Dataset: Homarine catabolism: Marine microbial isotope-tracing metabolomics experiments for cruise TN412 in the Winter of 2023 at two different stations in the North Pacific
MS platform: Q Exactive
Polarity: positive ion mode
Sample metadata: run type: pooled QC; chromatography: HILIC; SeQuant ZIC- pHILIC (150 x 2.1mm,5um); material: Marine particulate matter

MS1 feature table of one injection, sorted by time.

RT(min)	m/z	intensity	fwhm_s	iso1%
6.01	141.114	3.8e4	21	-
6.03	119.069	1.2e5	599	-
6.03	262.144	5.0e4	16	-
6.03	168.026	3.7e4	8	-
6.03	285.200	2.9e4	11	-
6.04	362.900	4.4e4	11	-
6.04	166.073	4.2e4	13	-
6.04	156.049	3.6e4	12	-
6.04	108.081	3.5e4	20	-
6.04	112.025	3.3e4	113	-
6.07	91.055	2.2e5	83	-
6.07	93.045	3.5e4	8	-
6.07	506.040	3.2e4	25	-
6.09	256.264	2.6e5	292	-
6.09	196.083	1.6e5	21	-
6.09	67.055	7.0e4	79	-
6.09	137.082	5.8e4	7	-
6.09	112.175	4.7e4	16	-
6.09	138.066	3.9e4	7	-
6.09	144.066	3.5e4	8	-
6.09	128.082	3.3e4	48	-
6.10	91.030	9.0e4	353	-
6.10	136.087	5.2e4	7	-
6.10	216.095	4.0e4	31	-
6.10	108.056	3.3e4	53	-
6.10	195.088	2.9e4	40	-
6.12	174.113	4.8e4	20	-
6.12	199.111	4.5e4	12	-
6.12	233.112	3.4e4	10	-
6.16	90.092	3.1e5	11	-
6.16	228.196	9.2e4	157	-
6.16	153.139	3.9e4	33	-
6.16	118.089	3.9e4	11	-
6.18	156.102	4.7e4	17	-
6.18	176.035	4.6e4	18	-
6.18	199.181	3.6e4	12	-
6.21	62.982	9.7e4	74	-
6.21	112.421	5.0e4	14	-
6.21	105.045	5.0e4	38	-
6.21	112.051	3.9e4	15	-
6.24	128.954	3.0e5	7	-
6.24	130.159	1.1e5	23	-
6.24	335.978	4.1e4	13	-
6.24	217.089	3.9e4	20	-
6.24	149.117	3.0e4	9	-
6.24	65.027	3.0e4	18	-
6.24	424.263	2.9e4	8	-
6.26	93.070	1.8e5	128	-
6.26	313.176	1.2e5	233	-
6.26	70.066	7.7e4	10	-
6.26	172.097	3.8e4	4	-
6.26	108.056	2.8e4	9	-
6.27	343.296	5.9e4	54	-
6.27	405.200	4.6e4	46	-
6.27	279.159	3.6e4	6	-
6.27	166.050	3.3e4	8	-
6.29	313.996	6.4e4	27	-
6.29	338.056	5.9e4	11	-
6.29	84.048	5.0e4	22	-
6.29	366.373	3.4e4	8	-
6.30	112.087	1.6e5	39	-
6.30	140.082	1.6e5	5	-
6.30	147.076	6.3e4	18	-
6.30	137.082	5.4e4	7	-
6.30	196.108	5.0e4	15	-
6.30	147.080	4.2e4	15	-
6.32	125.074	3.5e4	16	-
6.32	484.058	3.4e4	9	-
6.33	174.022	3.0e5	16	-
6.33	143.072	1.7e5	19	-
6.33	140.059	4.3e4	12	-
6.35	128.082	3.2e4	10	-
6.36	74.061	2.4e5	288	-
6.38	148.080	2.2e5	18	-
6.38	240.142	1.8e5	111	-
6.38	139.052	1.1e5	18	-
6.38	100.079	9.4e4	19	-
6.38	203.125	6.9e4	18	-
6.38	282.030	5.0e4	50	-
6.38	196.004	4.1e4	14	-
6.38	97.040	3.3e4	15	-
6.39	146.535	3.5e4	19	-
6.39	82.538	3.5e4	6	-
6.39	159.030	3.4e4	7	-
6.41	234.918	3.6e4	5	-
6.42	204.129	2.5e5	17	-
6.42	142.069	5.3e4	22	-
6.42	120.972	4.7e4	14	-
6.42	146.117	4.1e4	9	-
6.42	145.618	4.1e4	18	-
6.42	168.946	3.3e4	29	-
6.42	89.060	3.2e4	49	-
6.44	94.066	1.3e5	26	-
6.44	141.059	9.4e4	19	-
6.44	126.066	9.0e4	19	-
6.44	315.301	6.1e4	55	-
6.44	316.189	4.7e4	43	-
6.44	213.094	4.5e4	39	-
6.44	313.143	4.4e4	73	-
6.44	228.232	4.3e4	28	-
